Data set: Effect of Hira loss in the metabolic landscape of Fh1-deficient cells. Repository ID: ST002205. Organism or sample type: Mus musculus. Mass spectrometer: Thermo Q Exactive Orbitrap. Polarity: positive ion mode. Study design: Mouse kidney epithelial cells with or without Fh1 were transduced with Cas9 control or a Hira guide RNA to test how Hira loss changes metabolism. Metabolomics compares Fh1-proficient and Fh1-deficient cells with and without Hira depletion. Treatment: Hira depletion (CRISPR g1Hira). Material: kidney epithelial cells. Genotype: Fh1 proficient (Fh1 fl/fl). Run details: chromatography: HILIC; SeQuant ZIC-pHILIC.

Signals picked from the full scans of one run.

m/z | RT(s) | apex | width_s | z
185.128 | 289 | 2.6e5 | 8 | -
229.118 | 289 | 2.4e5 | 9 | -
188.062 | 289 | 2.2e5 | 18 | -
428.275 | 291 | 8.0e5 | 61 | -
74.060 | 291 | 4.3e5 | 74 | -
246.124 | 291 | 4.3e5 | 16 | -
205.089 | 291 | 4.2e5 | 12 | -
170.117 | 291 | 4.0e5 | 21 | -
206.094 | 291 | 3.6e5 | 20 | -
212.075 | 291 | 2.9e5 | 32 | -
289.139 | 291 | 2.6e5 | 43 | -
578.273 | 291 | 2.2e5 | 40 | -
146.060 | 293 | 1.1e6 | 16 | -
409.186 | 293 | 7.3e5 | 13 | -
132.081 | 294 | 6.7e5 | 14 | -
212.128 | 294 | 2.1e5 | 12 | -
199.105 | 295 | 7.2e5 | 14 | -
144.081 | 295 | 6.4e5 | 16 | -
587.307 | 295 | 4.3e5 | 18 | 1
758.220 | 295 | 2.9e5 | 33 | -
188.079 | 295 | 2.3e5 | 9 | -
531.097 | 295 | 2.2e5 | 6 | -
130.065 | 296 | 3.2e5 | 19 | -
139.073 | 296 | 2.8e5 | 12 | -
243.149 | 296 | 2.1e5 | 28 | -
372.065 | 298 | 4.1e5 | 37 | -
332.005 | 298 | 3.9e5 | 54 | -
79.021 | 299 | 2.1e6 | 14 | -
424.186 | 299 | 6.9e5 | 71 | -
224.112 | 299 | 2.2e5 | 15 | -
258.153 | 300 | 3.1e5 | 18 | -
257.124 | 300 | 2.8e5 | 12 | -
275.103 | 300 | 2.5e5 | 60 | -
98.984 | 301 | 4.6e5 | 28 | -
258.108 | 301 | 3.3e5 | 20 | -
356.279 | 301 | 2.2e5 | 13 | -
374.062 | 302 | 4.4e5 | 36 | -
170.081 | 302 | 3.1e5 | 34 | -
315.158 | 303 | 2.0e6 | 44 | -
128.071 | 303 | 3.5e5 | 55 | -
